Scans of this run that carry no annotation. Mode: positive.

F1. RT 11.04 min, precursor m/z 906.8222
strong (>30%): 226.9510
medium (5-30%): 362.9287 430.9236 498.9032 634.8668 903.4119 294.9367 158.9677 771.8729 770.8428 244.9742 566.8859 567.8906 169.0926 838.8314 497.6033 773.2359 842.7220 184.0842 828.9133 364.9503 903.6945 769.3559 774.5037 108.9444 431.1296 615.2272 761.6580

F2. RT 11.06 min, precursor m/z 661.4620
strong (>30%): 661.4623
medium (5-30%): 524.8334 658.6111 362.9220 214.1573 388.8478 243.1791 456.8345 185.1352 349.1994 394.2486 395.2403 658.3681 658.5515 226.9523 405.2200 659.4318 252.8771 659.3820
weak (<5%): 233.1807 389.8463 659.6226 506.6798 430.9167 525.8206 559.3135 352.8201 658.4274

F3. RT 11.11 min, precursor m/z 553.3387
strong (>30%): 497.2776 498.2811
medium (5-30%): 441.2144 499.2884 550.6312 442.2284 430.9071 544.9615 301.7225 158.9672 310.1323 519.3456 261.1054
weak (<5%): 443.2199 352.8823 497.6041 551.3216 516.2888 551.6260 265.9677 356.9729 551.4203

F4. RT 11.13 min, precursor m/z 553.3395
strong (>30%): 497.2779 498.2800
medium (5-30%): 441.2243 551.6315 291.1082
weak (<5%): 442.2238 349.7417 158.9760 439.0342

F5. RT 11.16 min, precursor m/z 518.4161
strong (>30%): 518.4203 262.1771
medium (5-30%): 243.9426 515.3503 312.2599 516.2935 391.2698 443.7840 200.8593 433.8495 450.9525 385.1762 483.3725 164.9211 442.2990 249.8077 438.5255 515.4708 175.9542 217.0968 404.2325 284.2928 516.5082 135.0081 179.2296 205.1095 226.9503 263.1830

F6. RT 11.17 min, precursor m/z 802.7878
strong (>30%): 226.9528 430.9162 498.8974 362.9297
medium (5-30%): 158.9633 566.8852 438.5172 634.8757 293.2103 321.9167 498.4836 453.4029 625.8773 800.5941 242.9190 297.9869 376.0328 200.9620 499.9171 562.3672 444.9419 451.8870 286.6937 446.9045 456.8419 647.5505 447.9022 620.2985

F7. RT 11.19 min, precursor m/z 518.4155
strong (>30%): 518.4139
medium (5-30%): 226.9532 380.9064 480.5184 270.2784 264.1753 261.8969 240.7901 515.4100 268.3011 243.9410 277.1830 328.8516 477.9044 516.3654 262.2220 270.3046 460.3697 299.2346 385.8826 362.9227 311.9273 448.3224 482.4486 386.3401 388.8477 469.2556 516.5161

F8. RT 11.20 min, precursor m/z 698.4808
strong (>30%): 226.9520 430.9142 566.8846
medium (5-30%): 158.9634 498.9032 698.4813 362.9259 562.3518 309.2736 431.9190 695.5311 498.8203 311.3016 634.8857 696.5254 119.0846 241.1207 487.3086 641.5416 360.3605 669.4802 696.4437 442.1997 254.1953 257.8382 294.8580 527.8787 668.5257

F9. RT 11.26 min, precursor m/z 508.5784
strong (>30%): 508.5804
medium (5-30%): 256.3008 506.5562 226.9495 256.2607 266.0002 232.1243 433.9947 162.9489 440.1483 467.3378 213.0139 306.8920 398.9561 456.8505 505.5332 239.0305 468.3346 469.3365 284.3029 238.0531 505.8199
weak (<5%): 362.9198 204.9870 268.3098 466.3212 237.1113 477.2489

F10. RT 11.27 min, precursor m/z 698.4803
strong (>30%): 430.9155 698.4874 226.9516 566.8874 498.9046 362.9288
medium (5-30%): 158.9639 669.4590 261.0701 262.0583 282.3098 385.1528 634.8809 185.2041 355.0617 653.9373 359.2591 664.4222 696.4822 268.3195 312.3022 329.2531 392.3453 567.0826 583.3922 301.0904 255.9091 542.7200

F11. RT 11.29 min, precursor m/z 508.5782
strong (>30%): 508.5827
medium (5-30%): 257.2991 227.9619 453.7917 439.1397 491.5233 505.3725 291.2679 441.3015 205.1182 111.1157 226.9510 268.2935 284.2979 506.5577 252.8714 447.3382 430.9240 238.9506 256.3009 270.3119 506.3349 158.9617 336.8000 343.1187 308.3372 372.1721 506.3916

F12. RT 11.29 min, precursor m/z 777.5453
strong (>30%): 777.5463
medium (5-30%): 158.9631 775.8729 226.9504 774.8698 303.1626 566.9045 773.5365 775.5646 174.9420 306.9130 375.9134 774.5618 227.9589 362.9183 312.1264 699.4425 583.3203 613.0930 472.9804 352.9064 442.3808 774.5220 775.7355 180.1474 225.0595 461.3322 711.5475

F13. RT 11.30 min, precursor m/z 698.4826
strong (>30%): 226.9520 698.4823 566.8876 158.9653
medium (5-30%): 362.9258 430.9129 294.9417 498.9012 390.1803 696.4894 160.1287 634.8736 347.2637 443.2603 306.2753 496.8234 673.4456 311.2902 362.0068 561.5513 589.1460 695.4883 255.9983 146.1220 358.7464 689.1121 173.1593 358.9575

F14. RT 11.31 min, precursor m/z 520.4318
strong (>30%): 520.4377
medium (5-30%): 298.2758 270.2441 299.2794
weak (<5%): 271.2484 300.2849

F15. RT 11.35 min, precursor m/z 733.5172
strong (>30%): 733.5233 226.9531 158.9648
medium (5-30%): 430.9149 362.9348 494.5745 294.9661 730.5589 124.9815 191.1069 698.9958 428.9246 702.8708 92.9223 349.1555 235.1288 501.3607 520.4456 582.9769 465.7563 257.1248 363.9194 382.2465 429.2337 90.9758 557.2469 604.8108 718.5703

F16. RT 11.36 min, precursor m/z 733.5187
strong (>30%): 733.5241 226.9523
medium (5-30%): 430.9165 362.9291 498.9063 158.9646 698.4850 702.8585 566.8848 699.4866
weak (<5%): 666.4534 698.9877 699.5333 499.9251 198.0909 532.9592 480.5202 244.1751 297.1806 507.1821 556.8317 702.3992 249.1008 710.8212 327.0220 566.9459 568.9047 582.8259

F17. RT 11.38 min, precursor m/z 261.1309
strong (>30%): 261.1316
medium (5-30%): 259.0258 259.1136 149.0715 190.9819 217.1171 178.9843 258.2733 148.9258 221.9856 233.1409 156.1194 164.0684 245.1177 110.9981 164.1016 183.9061 103.9613 135.0452

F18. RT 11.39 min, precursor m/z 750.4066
strong (>30%): 709.3787 710.3834 711.3787
medium (5-30%): 712.3871 226.9512 746.8384 747.8452 387.7658 713.3676 509.8241 385.1680 425.0768 696.5181 472.1534 483.3545 158.9595 247.1221 492.2553 632.3859 255.9852 307.1601 694.3327 252.8869 320.8816 548.1481 653.2954 273.1459 315.0546

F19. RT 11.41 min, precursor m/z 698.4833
strong (>30%): 698.4863
medium (5-30%): 430.9153 226.9515 566.8875 498.9072 362.9256
weak (<5%): 634.8796 696.0151 231.2033 294.9396 301.2111 204.1756 491.3552 422.3078 690.9360 243.1743 530.8422 311.2981 671.4219 696.5101 588.4742 158.0201 216.0979 692.0140 335.0088 378.9016 454.2972 84.9344

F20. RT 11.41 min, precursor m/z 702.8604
strong (>30%): 430.9102 226.9509 158.9643 698.9860 699.4821 362.9284 498.9023 698.5001
medium (5-30%): 566.8869 699.9879 700.4928 700.4169 669.4733 326.8846 634.8826 560.6316 294.9410 175.9726 669.9828 699.5632 184.8927 365.2740 448.1992 277.0841 193.0504 446.2089 590.0298 205.0809

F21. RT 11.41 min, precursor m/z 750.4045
strong (>30%): 709.3788 710.3870 711.3814 712.3869 226.9525
medium (5-30%): 693.3549 746.8420 747.8381 362.9269 514.4138 449.8922 263.1353 615.0799 694.3824 746.4230 159.9724 653.3347 677.3292 747.5870 748.8483 273.1494 474.9277 746.7601 520.4573 653.3925 554.0632 728.7651 107.9725

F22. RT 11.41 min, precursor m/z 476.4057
strong (>30%): 476.4034 256.2643 226.9554 474.4266 228.2354 474.3617 135.0592 263.1159 474.2664 474.8201 283.9673 419.2420 473.2354 205.1180 433.3483 434.9319 320.8569
medium (5-30%): 226.2162 371.2394 406.7290 473.2657 144.9790 298.3202 386.9552 284.2927 354.7165 431.3592 182.8336

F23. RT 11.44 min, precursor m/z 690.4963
strong (>30%): 690.5002 226.9512
medium (5-30%): 687.4360 621.4699 284.8130 216.9237 519.3617 301.7224 573.7794 218.9273 687.5121 413.2934 686.4424 660.4059 687.2131 117.0930 396.3801 369.2137 488.3467 551.3214 382.2638 520.3729 173.1520 189.1246 395.2755 687.4969 362.9347 437.1835

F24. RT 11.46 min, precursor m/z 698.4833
strong (>30%): 698.4855 226.9518
medium (5-30%): 430.9127 294.9413 566.8922 158.9641 362.9272 498.9028 696.6564 425.1346 119.1283
weak (<5%): 227.9587 606.1444 311.2548 311.2969 360.8941 289.9004 368.8735 420.9716 393.2050 444.1836 567.9002 642.1932 643.5506 696.5239 312.8333 694.4837 444.8620

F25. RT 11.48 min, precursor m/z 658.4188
strong (>30%): 658.4212
medium (5-30%): 430.2118 431.2150 432.2082
weak (<5%): 394.2340 395.2401 456.8399 433.2129 226.9514 472.8928 158.9611 396.2370 524.8177 301.1658 362.9282 490.8694

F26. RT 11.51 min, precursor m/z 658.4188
strong (>30%): 658.4220
medium (5-30%): 430.2114 394.2348
weak (<5%): 432.2057 431.2126 226.9495 433.2125 388.8468 145.0664 495.5768 395.2406 456.8328 592.8011 522.2974 325.0913 621.3812 125.9929 179.1468 560.7112 584.4302 421.7719 136.1088 437.0176 591.9501 430.9296 598.8165 352.8934 544.9145

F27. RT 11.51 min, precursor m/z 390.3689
strong (>30%): 390.3699
medium (5-30%): 178.9888 100.9917 135.0753 252.8935 220.0889 238.1234 351.8210 184.8898 288.8067 320.9600 371.2276 322.2592 370.8405 388.3695

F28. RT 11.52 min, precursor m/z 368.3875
strong (>30%): 368.3875 312.3210
medium (5-30%): 299.1248 236.1130 184.8844 272.1009 343.1882 257.2763 305.7669 329.1262 349.1608 256.2695 277.2165 226.0694 116.1087 320.8638 97.0999 130.1662 282.3161 366.2253 348.2243 313.3286 326.3393
weak (<5%): 252.8758

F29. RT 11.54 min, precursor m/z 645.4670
strong (>30%): 645.4730
medium (5-30%): 158.9640 226.9535 611.4183 643.4060 642.5632 172.9576 643.4909 371.1721 372.1642 265.9547 272.9686 180.9816 430.9113 446.3325 643.5437 233.0803 578.9302 311.1882 258.8080 362.9209 185.0768 280.1703 576.8251 596.7589 281.2774 559.3527 642.9148

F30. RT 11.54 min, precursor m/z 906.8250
strong (>30%): 226.9534
medium (5-30%): 634.8791 430.9122 770.8553 362.9252 158.9634 838.8397 498.9061 294.9398 903.5423 494.5696 436.9349 487.2609 839.6007 635.9072 702.8698 904.8007 675.2747 431.9169 771.8734 255.1519 318.8886 520.4368 252.8761 293.9707 298.9668 658.3825 670.0511

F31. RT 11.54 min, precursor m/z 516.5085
strong (>30%): 516.5139 270.2428 298.2730
medium (5-30%): 514.5364 362.9311 514.4230 107.0851 514.3778 90.9772 231.1973 243.9443 513.5657 320.8677 158.9650 265.1504 267.2513 326.3030 514.9602 481.7985 513.3402 239.2367 226.9484 242.9244

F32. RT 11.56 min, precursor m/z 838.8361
strong (>30%): 226.9523 702.8591 634.8776 566.8857
medium (5-30%): 362.9267 430.9136 498.9104 158.9644 770.8549 377.3112 314.2076 303.1415 567.8997 225.9021 512.2675 227.9599 431.8991 307.2859 379.9135 835.5952 721.5517 522.3342 576.8537 641.0993 700.8638 488.7912 527.2992 563.4342

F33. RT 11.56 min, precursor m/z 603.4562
strong (>30%): 603.4578
medium (5-30%): 226.9499 601.4485 291.2006 108.0800 569.3499 239.1535 502.4875 347.2263 601.5718 361.1399 585.3115 336.3069 600.3668 464.8823 500.9838 591.9022 389.9795 138.1271 335.2639 158.9665 404.2364 599.8782 227.1961 390.3019 498.8079 243.1743 539.4053

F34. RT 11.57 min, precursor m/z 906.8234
strong (>30%): 226.9510 634.8754 770.8531
medium (5-30%): 430.9161 702.8693 498.8975 566.8799 362.9276 494.5685 158.9635 838.8330 838.8808 294.9423 703.8671 635.8802 903.5785 567.9061 499.9008 904.5548 633.7083 760.8355 364.9280 819.5898 874.0980 285.2297 698.9421 742.7086 446.9001

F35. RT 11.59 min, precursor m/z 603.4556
strong (>30%): 603.4609 601.4434
medium (5-30%): 291.1921 158.9655 226.9532 204.9614 225.2058 409.0485 599.8797 431.9119 339.3469 156.9812 227.1273 585.6876
weak (<5%): 348.2621 349.2284 377.2612 179.0352 481.4494 285.2971 431.3845 601.3527 279.2353 227.9589 184.8874 284.2968 343.1667 501.4253

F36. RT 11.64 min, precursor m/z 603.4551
strong (>30%): 603.4570 601.4431
medium (5-30%): 226.9574 158.9634 600.4802 498.8996 362.9177 347.2215 349.2418 163.1490 284.3018 290.1028 159.9643 214.2027 275.1223 330.2239 239.2297 291.1978 326.3052 336.3714 381.2633 534.4829 566.8805 282.3073 295.2165 520.5782 567.8843 600.5925

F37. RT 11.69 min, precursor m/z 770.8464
strong (>30%): 226.9509 430.9093 498.9083 362.9265
medium (5-30%): 158.9638 566.8892 634.8884 702.8685 294.9333 569.7919 567.8845 498.9708 160.9633 568.0165 518.3395 494.5723 566.7840 162.9972 424.2325 566.9641 704.4461 363.9290 204.0876 568.8879 286.9364 417.0138 722.0118 244.9529

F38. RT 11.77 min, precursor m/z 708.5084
strong (>30%): 495.2654 708.5102 663.4529 551.3282 664.4570 496.2703 552.3299
medium (5-30%): 439.2015 607.3881 440.2057 608.3935 553.3408 705.4747 497.2743 665.4549 430.9138 705.5235 226.9537 706.4645 319.8699 689.4661 508.9301 304.8971 404.9605 608.1740 441.1962 495.7318 496.3923

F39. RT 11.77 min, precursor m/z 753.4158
strong (>30%): 685.4357 709.3823 711.3817
medium (5-30%): 686.4326 710.3788 712.3831 362.9278 685.5032 753.4221 226.9514 687.4347 751.5153 135.0220 662.5090 686.2874 626.9323 158.9615 163.0350 711.1534 646.7750 244.9463 687.4978 423.2363 470.1575 495.5324 133.0727 394.2313 634.8907

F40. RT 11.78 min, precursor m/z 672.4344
strong (>30%): 672.4344 430.2102
medium (5-30%): 669.9613 158.9625 669.4653 226.9512 670.4834 668.6858 668.6259 433.2191 670.4669 669.5352 634.8804 469.9288 336.9225 162.0911 604.4594 313.9004 371.1595 90.9790 430.3945 413.4225 250.0716 395.2627 117.0714 158.9896 235.0896 134.0940

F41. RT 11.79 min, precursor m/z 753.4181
strong (>30%): 685.4334 686.4343
medium (5-30%): 709.3796 711.3748 710.3795 712.3792 687.4336 226.9518 753.4179 751.5196 296.9358 713.3815 173.1404
weak (<5%): 343.1213 298.9110 695.3537 158.9679 612.3521 685.8225 206.9486 693.3503 512.8204 709.1902 96.0437 384.2032 667.0236 670.4100 332.2961

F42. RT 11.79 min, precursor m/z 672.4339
strong (>30%): 672.4342 669.4677 430.2088
medium (5-30%): 226.9492 669.9683 432.2050 431.2115 394.2384 468.4022 433.2213 670.4791 312.2907 396.2468 498.9000 401.9218 410.3967 641.4404 404.9291 430.9317 431.2752 498.9311 533.4763 436.9920 642.4338 294.9330 538.1244 605.4509 132.9830

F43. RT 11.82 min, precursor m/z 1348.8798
strong (>30%): 685.4316 686.4379
medium (5-30%): 430.9124 687.4338 294.9404 226.9492 1348.8872 362.9284 702.8710 566.8975 572.8530 1242.6805 1167.6515 1020.7515 462.8318 774.6681 681.5493
weak (<5%): 634.8655 689.4671 906.7977 228.9535 273.1878 1254.6851 1285.2164 301.2134 685.6340 634.9590 1244.7018

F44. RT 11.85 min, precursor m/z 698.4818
strong (>30%): 226.9515 430.9124 698.4856 566.8877
medium (5-30%): 362.9229 634.8675 311.2884 158.9649 498.8973 499.9128 294.9277 250.1745 640.5520 631.4677 695.5281 628.8598 630.4995 350.3690 119.0817 280.8555 437.1781 157.1374 552.3380 662.2555 665.4244 639.7363 110.0749 496.2574

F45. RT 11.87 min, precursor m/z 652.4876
strong (>30%): 652.4883 396.2487
medium (5-30%): 226.9486 397.2531 498.9015 158.9614 311.9265 558.5530 604.3987 385.1743 242.9251 620.8904 447.9220 558.0169 243.9435 107.9575 108.9544 198.0673 650.4089 167.9990 394.2102
weak (<5%): 594.8422 650.9532 144.0621 368.2491 422.2733 630.9830 148.0812

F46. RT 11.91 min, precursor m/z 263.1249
strong (>30%): 263.1259 261.1308
medium (5-30%): 242.8685 158.9587 244.8654 252.8648
weak (<5%): 261.1716 243.8796 147.1630 129.9833 141.1301 243.0594 179.8641 218.1212 191.1113 254.8625 256.8521 241.8428 261.0197 195.0936 259.1377 123.0482 207.1351 219.8504 208.9953 239.8495 259.2754 244.1653

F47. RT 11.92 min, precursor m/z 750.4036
strong (>30%): 709.3824 711.3757 685.4354 710.3835
medium (5-30%): 226.9534 747.8602 712.3790 746.8503 362.9261 158.9621 430.9157 685.5420 494.5618 167.1134 669.4738 270.3181 312.8965 608.4879 282.3262 386.2312 450.1031 634.8809 491.2492 515.4161 635.8616 294.9438 681.5671 242.9271

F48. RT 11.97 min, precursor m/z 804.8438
strong (>30%): 146.1183 226.9497 498.9017
medium (5-30%): 430.9104 158.9638 522.6096 566.8880 634.8823 362.9331 540.9295 118.1221 271.3128 507.1299 396.2202 697.0728 362.1338 421.2640 100.1094 616.2973 227.9578 802.5775 189.0692 802.6821 106.0656 523.5928 541.7213 147.0973 550.4973

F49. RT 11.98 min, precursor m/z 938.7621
strong (>30%): 226.9504
medium (5-30%): 158.9635 362.9306 634.8687 936.8072 430.9197 906.7975 566.8935 770.8406 935.5972 363.9369 702.8505 836.7567 56.0747 521.5592 298.9828 838.8246 665.2342 237.1164 711.3903 871.8659 165.0176 276.1860 488.8333 504.8334 579.2630 643.1140 659.5088

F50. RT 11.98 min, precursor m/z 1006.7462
strong (>30%): 226.9507 430.9112
medium (5-30%): 362.9262 702.8613 498.8930 770.8506 294.9345 435.7441 1004.5364 814.5179 1004.6459 559.3719 303.1196 525.5665 591.2754 828.7966 856.7707 732.5818 899.2084 256.9628 548.4073 707.6212 838.8220 270.9753 371.1728 651.8698 906.8754 704.8604

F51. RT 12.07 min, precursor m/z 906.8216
strong (>30%): 226.9515 702.8685 362.9258
medium (5-30%): 430.9108 634.8775 294.9395 770.8553 498.9027 839.5822 175.9486 566.8878 326.8914 636.8904 647.3115 902.1434 493.1429 466.5326 641.1439 904.5758 392.8849 495.5767 796.8074 128.8865 282.3126 363.9208 365.1633 498.9787 507.1626

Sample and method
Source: Cyanobacteria
Acquired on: maXis
Preparation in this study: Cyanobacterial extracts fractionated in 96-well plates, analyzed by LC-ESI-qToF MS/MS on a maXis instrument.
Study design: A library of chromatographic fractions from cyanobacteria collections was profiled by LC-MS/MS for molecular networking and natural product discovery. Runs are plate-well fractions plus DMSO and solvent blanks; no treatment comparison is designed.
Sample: method: LC-ESI-qToF MS/MS, maXis
Dataset: Cyanobacteria
MassIVE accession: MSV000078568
